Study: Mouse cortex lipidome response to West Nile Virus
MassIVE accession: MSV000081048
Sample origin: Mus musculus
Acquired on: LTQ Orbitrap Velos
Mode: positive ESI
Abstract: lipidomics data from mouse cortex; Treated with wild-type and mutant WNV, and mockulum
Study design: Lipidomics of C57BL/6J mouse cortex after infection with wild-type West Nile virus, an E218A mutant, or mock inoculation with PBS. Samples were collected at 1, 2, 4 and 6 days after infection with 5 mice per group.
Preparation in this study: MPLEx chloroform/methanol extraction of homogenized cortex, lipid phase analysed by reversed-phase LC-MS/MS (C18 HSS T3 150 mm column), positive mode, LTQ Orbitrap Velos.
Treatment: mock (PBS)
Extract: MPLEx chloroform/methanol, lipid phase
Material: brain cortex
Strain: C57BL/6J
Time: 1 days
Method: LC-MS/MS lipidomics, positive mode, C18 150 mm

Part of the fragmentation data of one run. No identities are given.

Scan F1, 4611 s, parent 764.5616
**LARGE** 184.0730 / 623.5015 / 185.0766
**SMALL** 186.0776 / 102.1275 / 131.0852 / 119.0855 / 313.2735 / 109.1010 / 95.0855 / 239.2366 / 91.0542 / 354.2761 / 105.0701 / 93.0696 / 385.2718 / 117.0690 / 123.1168 / 159.1176

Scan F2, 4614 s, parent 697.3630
**LARGE** 323.2650 / 599.6317 / 680.3381 / 311.3043 / 679.5293 / 339.9894
**SMALL** 637.3305 / 609.4958 / 678.7502 / 688.3275 / 682.7781 / 305.2307 / 639.3992 / 641.4522 / 312.2787 / 539.1288 / 678.0115 / 439.2661 / 615.5043 / 295.2437 / 317.3303 / 654.4077 / 649.5215 / 661.2125 / 512.2639 / 313.2251 / 337.1420 / 662.1351

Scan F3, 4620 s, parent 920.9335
**LARGE** 507.5396 / 479.4864 / 535.6459 / 451.5107 / 423.4978
**SMALL** 836.5508 / 835.6976 / 902.4529 / 900.1746 / 521.7238 / 493.5655 / 876.9767 / 530.4467 / 903.7926 / 563.5472 / 788.7623 / 782.9897 / 599.5385 / 834.4452 / 833.5021 / 903.1832 / 814.7380 / 440.5290 / 735.3922 / 860.7596 / 839.4755 / 619.4851 / 390.2046

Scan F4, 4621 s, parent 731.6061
**LARGE** 183.9834 / 713.5548
**SMALL** 393.2515 / 392.2379 / 364.3036 / 340.3741 / 714.7126 / 673.3911 / 339.3463 / 671.5704 / 669.7120

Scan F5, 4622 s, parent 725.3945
**LARGE** 627.6010 / 351.3851 / 364.3343 / 365.2261 / 707.6669 / 681.6230 / 708.5134
**SMALL** 706.8477 / 682.5519 / 666.6714 / 340.0425 / 333.3943 / 665.6458 / 680.7134 / 689.1306 / 626.5775 / 350.7452 / 651.6650 / 362.3782 / 601.6096 / 663.4886 / 716.0044 / 341.2862 / 361.2791 / 345.2505 / 535.3351 / 425.3453 / 667.4674

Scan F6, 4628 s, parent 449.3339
**LARGE** 431.3762 / 290.2469 / 291.1753
**SMALL** 142.1579 / 413.8238 / 289.3517 / 389.3110 / 141.1405 / 375.3756 / 433.1956 / 432.1962 / 155.0857 / 165.1624 / 263.2247 / 403.2995 / 418.9255 / 361.3693 / 422.4359 / 360.3350 / 351.6612 / 406.3925 / 137.0852 / 323.1731 / 150.1048 / 393.2973 / 305.3319 / 405.0718 / 335.1843

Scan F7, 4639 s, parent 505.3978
**LARGE** 445.2784 / 497.0617 / 417.4914 / 488.4244 / 431.4147 / 469.6958 / 411.3259 / 463.4717 / 444.3166 / 166.9723 / 386.3105
**SMALL** 151.1641 / 420.2341 / 364.2877 / 478.2323 / 372.2960 / 233.1859 / 371.3844 / 412.2873 / 237.2130 / 443.2391 / 123.0971 / 211.2024 / 491.2522 / 283.1101 / 425.4422 / 429.1979 / 384.3451

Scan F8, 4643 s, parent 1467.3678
**LARGE** 1451.4252
**SMALL** 1355.5952 / 1165.2568 / 824.7704 / 806.4703 / 1214.8499 / 954.8600 / 546.6394 / 750.7979 / 415.4885 / 1028.3513 / 1452.1659 / 1398.3853 / 1237.3174 / 1354.4862 / 1097.2277 / 952.9406 / 1295.1793 / 741.8584 / 956.9611 / 940.9093 / 851.0106 / 612.5302 / 409.3858 / 847.6948 / 782.6198 / 932.1730 / 921.4758

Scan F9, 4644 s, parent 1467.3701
**LARGE** 1398.5181 / 1449.3645 / 1429.6732 / 1258.6393 / 1451.7418 / 1450.3846 / 1425.9064 / 732.5477 / 1400.6445 / 1122.0748 / 656.3639 / 703.8640 / 881.8558 / 1422.4559 / 873.4558 / 1370.6095 / 603.6752 / 409.3184 / 597.6292 / 886.0392
**SMALL** 859.6086 / 955.9497 / 463.4295

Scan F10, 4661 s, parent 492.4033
**LARGE** 447.2943
**SMALL** 474.3160 / 475.3470 / 432.3370 / 270.1947 / 457.2386

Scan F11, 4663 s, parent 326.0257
**LARGE** 266.9890 / 224.9783 / 266.0050
**SMALL** 223.9774 / 233.0358 / 153.0697 / 251.0461 / 222.9932

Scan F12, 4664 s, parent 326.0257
**LARGE** 265.9716 / 308.2599 / 267.0484
**SMALL** 307.3040 / 309.2810 / 137.1280 / 221.2704 / 238.0811 / 290.1123 / 178.0172 / 253.1234 / 284.0768 / 211.1500 / 298.2939 / 219.1992 / 109.9786 / 183.1129 / 280.2489

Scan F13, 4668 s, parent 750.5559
**LARGE** 390.2798 / 609.5548 / 364.2988 / 365.2956 / 732.5386
**SMALL** 387.3414 / 361.2730 / 707.5400 / 366.2292 / 386.3611 / 385.4291 / 733.7822 / 652.5448 / 705.7509 / 610.6605 / 627.5839 / 183.9815 / 441.3371 / 587.7253 / 266.2894 / 635.4020 / 484.3956 / 715.6139 / 651.7861 / 490.4216 / 477.7219 / 562.6376

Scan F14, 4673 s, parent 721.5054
**LARGE** 580.6039 / 703.7961 / 184.0729 / 661.5127 / 623.6250 / 703.0352 / 606.8752
**SMALL** 685.5237 / 635.6084 / 658.6648 / 691.5480 / 437.2183 / 224.1693 / 595.4031 / 395.1636 / 663.3497 / 601.1723 / 639.1643 / 323.2446 / 529.5499 / 558.6462 / 647.7933 / 629.2494 / 400.7376 / 507.3487 / 476.5831 / 577.6865 / 579.5350

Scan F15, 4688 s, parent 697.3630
**LARGE** 599.4482 / 323.2905 / 311.2084 / 680.4678 / 577.5964
**SMALL** 573.6818 / 679.6497 / 678.5604 / 340.0221 / 639.2225 / 600.1514 / 637.4263 / 653.3289 / 351.3392 / 601.1050 / 623.4289 / 552.5178 / 312.3820 / 622.3079 / 328.2766 / 609.2918 / 694.4255 / 313.2467 / 668.9424 / 669.8636 / 365.4315 / 509.4680 / 329.2815

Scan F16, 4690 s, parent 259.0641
**LARGE** 241.2333 / 199.0986 / 157.0287 / 242.1795 / 213.1189 / 216.9948 / 215.2667
**SMALL** 185.1222 / 90.0935 / 165.2152 / 231.1991 / 173.0059 / 156.1301 / 187.1049 / 121.0881 / 99.1061 / 117.1208 / 211.0834 / 161.1606 / 218.0637 / 133.1593

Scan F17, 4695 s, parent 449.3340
**LARGE** 431.4171 / 389.2412 / 432.3012 / 291.2606
**SMALL** 391.2638 / 141.1244 / 361.3570 / 289.1203 / 337.1703 / 308.2187 / 149.0774 / 309.2164 / 142.1063 / 99.0346 / 302.1902 / 413.2934 / 403.3654 / 367.0912 / 396.9178 / 390.1418 / 440.6623 / 137.1373 / 420.4910 / 379.3030 / 339.2527 / 293.0893 / 421.4488 / 317.2564

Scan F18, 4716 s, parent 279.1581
**LARGE** 167.0836 / 261.1535 / 203.2451 / 259.0843 / 221.0808
**SMALL** 223.1628 / 133.0718 / 237.1139 / 166.2030 / 167.9690 / 243.0879 / 219.1691 / 262.1127 / 178.1740 / 135.1026 / 204.2042

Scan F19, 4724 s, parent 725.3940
**LARGE** 627.5184 / 364.2543 / 681.5081
**SMALL** 682.5504 / 707.6606 / 706.6670 / 351.3306 / 365.2131 / 708.4893 / 605.5840 / 628.2339 / 667.4159 / 626.6210 / 362.2635 / 340.0364 / 601.6281 / 665.0339 / 665.7010 / 521.5936 / 666.5831 / 600.6449 / 637.4829 / 648.3629 / 613.4728 / 369.2151 / 697.7205 / 581.6110 / 454.9442

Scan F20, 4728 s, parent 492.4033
**LARGE** 447.3394
**SMALL** 474.5325 / 432.1764 / 475.4225 / 446.5480 / 483.9359 / 433.0277 / 270.3048 / 430.3713

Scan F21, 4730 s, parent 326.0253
**LARGE** 266.9890 / 224.9783 / 266.0050
**SMALL** 223.9776 / 233.0358 / 222.9931 / 153.0695

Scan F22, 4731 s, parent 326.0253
**LARGE** 265.9326 / 266.9868
**SMALL** 308.1533 / 307.3532 / 309.1459 / 284.2389 / 280.1545 / 252.0930 / 254.1494 / 290.1428 / 111.1443 / 298.1305 / 235.1318 / 198.1911 / 97.0901 / 164.1444 / 268.1057

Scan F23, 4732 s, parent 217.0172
**LARGE** 157.0928 / 155.0769 / 199.1570 / 173.2085 / 171.1880 / 189.1186
**SMALL** 208.9008 / 159.1007 / 143.1636 / 83.1117 / 125.0256 / 107.0918 / 181.1376 / 174.1255 / 133.0084 / 96.9421 / 117.1041 / 158.1381 / 147.1412

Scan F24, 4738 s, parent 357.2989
**LARGE** 357.3033 / 339.2644 / 245.2745
**SMALL** 269.1035 / 340.2233 / 299.1761 / 209.0845 / 297.1996 / 183.0180 / 313.1149 / 315.2363 / 283.1725 / 257.2371 / 223.1079 / 173.0971 / 197.0497 / 227.2568 / 225.2056 / 275.2788 / 261.3040 / 293.3518 / 193.1921 / 213.1330 / 215.1880 / 195.1839 / 132.9611 / 160.9764 / 294.2047

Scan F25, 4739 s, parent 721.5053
**LARGE** 623.5596 / 184.1177 / 580.5729 / 704.5602 / 702.8431 / 703.5861 / 535.5394 / 578.5876 / 661.4923 / 589.1138 / 595.6520 / 633.5295
**SMALL** 677.4525 / 606.7614 / 680.5504 / 665.7430 / 691.6479 / 579.8213 / 522.5959 / 533.4415 / 184.9878 / 457.2941 / 716.7231 / 375.3264 / 385.1194 / 678.5450 / 465.4634 / 515.6005

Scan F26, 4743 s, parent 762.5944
**LARGE** 183.9417
**SMALL** 621.5121 / 577.5538 / 184.9255 / 745.7069 / 663.5394 / 186.0345 / 719.5426 / 378.2595 / 744.6686

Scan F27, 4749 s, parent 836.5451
**LARGE** 651.5714
**SMALL** 552.2472 / 749.6936 / 777.7051 / 184.0753 / 695.6160 / 508.3973 / 738.6274 / 794.6729 / 652.6428 / 819.0435 / 751.6615 / 656.7198 / 354.4070 / 487.2894 / 653.7227 / 530.4779 / 357.0425 / 498.4515 / 793.6224

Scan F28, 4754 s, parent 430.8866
**LARGE** 320.8932 / 318.9002
**SMALL** 208.8773 / 210.8593 / 311.3097 / 413.2833

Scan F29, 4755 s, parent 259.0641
**LARGE** 241.1634 / 213.0801
**SMALL** 240.1743 / 156.9367 / 159.1968 / 199.0647 / 189.0101 / 161.1932 / 242.0680 / 215.1054 / 185.1818 / 143.0395 / 229.1107 / 201.2256 / 232.0560 / 204.2457 / 147.1217 / 133.0359 / 175.1702 / 177.1013 / 145.0629 / 203.1705 / 182.1770 / 86.0926 / 87.9583 / 223.0507 / 184.1914 / 214.0656

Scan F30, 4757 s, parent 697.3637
**LARGE** 599.5250
**SMALL** 311.3130 / 680.3323 / 679.6180 / 678.8372 / 577.7159 / 573.5524 / 609.5537 / 600.5002 / 340.0079 / 637.4022 / 639.2601 / 638.5374 / 551.6422 / 655.3110 / 576.6842 / 305.3056 / 386.3370 / 418.4454 / 329.2406 / 641.3295 / 495.0847

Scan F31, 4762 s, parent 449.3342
**LARGE** 431.3096 / 432.3110 / 291.2544 / 389.3976 / 141.1000 / 290.1216
**SMALL** 391.2322 / 142.1227 / 309.2632 / 289.1129 / 403.3927 / 433.9483 / 308.1351 / 349.3357 / 392.3969 / 285.2141 / 263.2083 / 294.9523 / 179.1220 / 407.2922 / 441.2554 / 320.7486 / 302.9946 / 99.1315 / 369.1753 / 123.0131 / 100.1175 / 361.1770

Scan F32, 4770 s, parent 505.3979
**LARGE** 487.4326 / 445.3545 / 488.3861
**SMALL** 447.3336 / 478.3141 / 469.5046 / 283.1735 / 496.8518 / 417.3540 / 449.2802 / 431.2629 / 470.4469 / 209.0496 / 365.3564 / 234.9478 / 423.3773 / 461.4584 / 473.3368 / 379.3217 / 448.2079 / 489.2464 / 459.8849 / 393.3789 / 463.3516 / 263.2730 / 294.7536 / 401.2794 / 399.6919

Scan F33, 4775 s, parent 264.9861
**LARGE** 247.1786
**SMALL** 149.1580 / 137.0840 / 151.1133 / 219.1382 / 135.1617 / 204.9933 / 121.0449 / 123.1239 / 153.1815 / 229.1688 / 111.1066 / 248.2184 / 191.2321 / 177.2182 / 97.0871 / 222.0555 / 207.2202 / 139.1266 / 147.1497 / 209.1801 / 141.1808 / 176.1685 / 223.1360 / 189.1422 / 83.0944 / 155.1828 / 109.0710

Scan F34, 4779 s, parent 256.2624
**LARGE** 238.2177 / 239.1358 / 196.0757 / 200.0449 / 214.0801
**SMALL** 168.0219 / 210.1617 / 198.9267 / 220.1047 / 112.0217 / 179.1503 / 157.9038 / 88.1148 / 144.0979 / 101.0584 / 163.9823 / 224.1138 / 153.9834 / 156.1014 / 116.1103 / 198.1253 / 197.0179 / 221.2589 / 101.9848 / 111.0655 / 185.2047 / 167.0686 / 228.1736

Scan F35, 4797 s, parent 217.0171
**LARGE** 157.1245 / 155.1835 / 173.1013 / 147.1665
**SMALL** 159.0088 / 180.9546 / 158.0515 / 153.0575 / 129.0687 / 115.0031 / 135.0297 / 183.1700 / 131.1322

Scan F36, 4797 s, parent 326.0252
**LARGE** 266.9890 / 224.9782 / 266.0050
**SMALL** 223.9776 / 233.0356 / 222.9928 / 153.0694 / 251.0462

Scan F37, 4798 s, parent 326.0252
**LARGE** 265.9770 / 267.0586 / 308.1754
**SMALL** 307.2772 / 309.1623 / 260.7982 / 252.2637 / 284.1935 / 233.1844 / 250.2298 / 283.3162 / 281.2793 / 191.1741 / 290.3057 / 244.9186 / 294.0386 / 241.0195 / 311.8864 / 289.3048

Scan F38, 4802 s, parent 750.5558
**LARGE** 390.2544 / 609.6791 / 707.5642 / 364.3428 / 732.6733
**SMALL** 365.3207 / 361.2213 / 366.2925 / 387.3339 / 732.0183 / 652.7307 / 386.3487 / 691.9449 / 385.3237 / 665.3209 / 651.7997 / 627.5811 / 723.6779 / 690.8032 / 741.6587 / 283.1411 / 733.8048 / 688.8148 / 662.0919 / 687.4360 / 708.1740 / 667.5227 / 507.2420

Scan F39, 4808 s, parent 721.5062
**LARGE** 703.5575 / 623.5544 / 184.1528 / 685.2871 / 661.3270 / 601.7197 / 580.6953
**SMALL** 702.8370 / 465.2581 / 432.0569 / 704.6914 / 633.5424 / 595.4431 / 533.2847 / 643.8400 / 519.4796 / 445.2223 / 619.4333 / 283.2010 / 607.1827 / 457.4452 / 461.3696 / 605.2661 / 557.3246 / 397.0184 / 631.6171 / 371.2776 / 627.4767

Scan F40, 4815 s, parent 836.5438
**LARGE** 651.6295 / 777.6479 / 749.6252 / 552.2729
**SMALL** 508.3593 / 184.0359 / 793.4191 / 819.4581 / 818.4575 / 776.6987 / 553.3085 / 695.5602 / 487.3469 / 509.4036 / 738.6296 / 751.4116 / 443.3622 / 652.2973 / 748.6510 / 658.3464 / 568.9148 / 691.4425 / 754.5815

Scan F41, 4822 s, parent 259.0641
**LARGE** 241.2357 / 242.0959 / 217.0002 / 199.1291 / 213.2216 / 156.9311 / 147.1349
**SMALL** 149.1781 / 135.0372 / 203.0957 / 212.0847 / 202.1738 / 90.1106 / 138.0246 / 215.1039 / 185.1754 / 201.1743 / 214.0693 / 189.0841 / 249.9205 / 151.1062 / 179.1537 / 196.1981 / 141.1440 / 181.0412 / 161.1400 / 121.0090 / 175.1047

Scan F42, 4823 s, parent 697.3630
**LARGE** 599.5375
**SMALL** 323.3977 / 311.3772 / 680.4118 / 577.6381 / 679.4207 / 678.6316 / 639.4058 / 551.4908 / 637.5010 / 535.2930 / 612.4692 / 573.6798 / 481.5463 / 609.3004 / 509.3860 / 340.0563 / 654.4954 / 305.1896 / 441.2300 / 662.4130 / 681.9839 / 600.3759 / 565.4359 / 544.3831

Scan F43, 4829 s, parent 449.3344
**LARGE** 149.0227 / 184.0706 / 221.2328 / 109.1014 / 412.9738 / 123.8773 / 207.9648 / 116.0178 / 274.1743 / 195.8084 / 93.0930 / 105.0253

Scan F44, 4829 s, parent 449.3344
**LARGE** 449.3382 / 431.2728
**SMALL** 290.1894 / 389.1277 / 142.0204 / 432.2070 / 291.1927 / 141.1499 / 363.9062 / 375.3878 / 289.2450 / 407.3387 / 309.1804 / 405.3571 / 295.2495 / 390.1563 / 391.4319 / 100.1203 / 417.4541 / 393.0562 / 308.1465 / 392.3341 / 422.2615 / 86.0996 / 421.4230 / 440.3523 / 154.9992 / 329.1266

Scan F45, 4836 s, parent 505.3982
**LARGE** 505.4041 / 487.4228
**SMALL** 488.4158 / 445.3042 / 496.6844 / 447.2887 / 417.3560 / 431.3111 / 486.8023 / 375.3904 / 391.3500 / 420.2387 / 470.1797 / 421.1125 / 197.1656 / 459.3869 / 429.3744 / 361.3439 / 463.3970 / 489.2100 / 363.0368 / 485.2805 / 469.3607 / 285.1264 / 461.3506 / 446.4436 / 399.1392 / 109.0667

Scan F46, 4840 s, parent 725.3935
**LARGE** 627.5747
**SMALL** 706.8660 / 681.5239 / 351.2888 / 364.2493 / 708.4099 / 365.2502 / 707.7156 / 605.6140 / 626.5355 / 682.5724 / 362.2348 / 386.3632 / 640.1771 / 679.2472 / 361.2844 / 667.0170 / 665.2290 / 477.1967 / 601.5314 / 412.3512 / 680.4467 / 339.9934 / 538.9674 / 269.1258 / 632.7415

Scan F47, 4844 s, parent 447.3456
**LARGE** 289.1584 / 141.1305 / 307.1824
**SMALL** 99.1255 / 429.3686 / 288.3382 / 149.0540 / 430.4794 / 388.1476 / 287.2632 / 405.0800 / 403.2697 / 411.3650

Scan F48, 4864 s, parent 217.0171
**LARGE** 157.0919 / 199.1700 / 173.0845
**SMALL** 175.0115 / 155.0611 / 159.1020 / 189.0283 / 129.0953 / 200.2293 / 143.1147 / 115.1569 / 198.1519 / 158.1898 / 172.1341 / 111.0967 / 161.0746

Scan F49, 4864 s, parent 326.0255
**LARGE** 266.9890 / 224.9783 / 266.0050
**SMALL** 223.9776 / 233.0357 / 222.9936 / 153.0697

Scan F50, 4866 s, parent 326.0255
**LARGE** 265.9915 / 267.0651
**SMALL** 307.2157 / 308.2012 / 309.1971 / 280.0146 / 205.2021 / 265.1297 / 294.2274 / 316.7145 / 269.2574 / 123.0809 / 251.0652 / 290.3483 / 237.2657 / 291.2599 / 179.2184 / 268.0003 / 223.7837 / 277.0317 / 238.2795 / 282.1762 / 249.9591 / 283.2398 / 212.1569 / 270.1864 / 166.1888

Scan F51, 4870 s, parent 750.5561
**LARGE** 609.5315 / 390.3163 / 365.1976 / 707.6060 / 732.4744 / 364.3131 / 361.3129 / 652.6385
**SMALL** 387.3162 / 386.3799 / 366.2817 / 705.7041 / 733.4636 / 690.6151 / 665.5132 / 691.5442 / 385.2983 / 651.5405 / 184.1701 / 343.2504 / 392.3812 / 327.8951 / 621.4415 / 618.5397 / 633.8145 / 704.9762 / 626.3843 / 667.3374
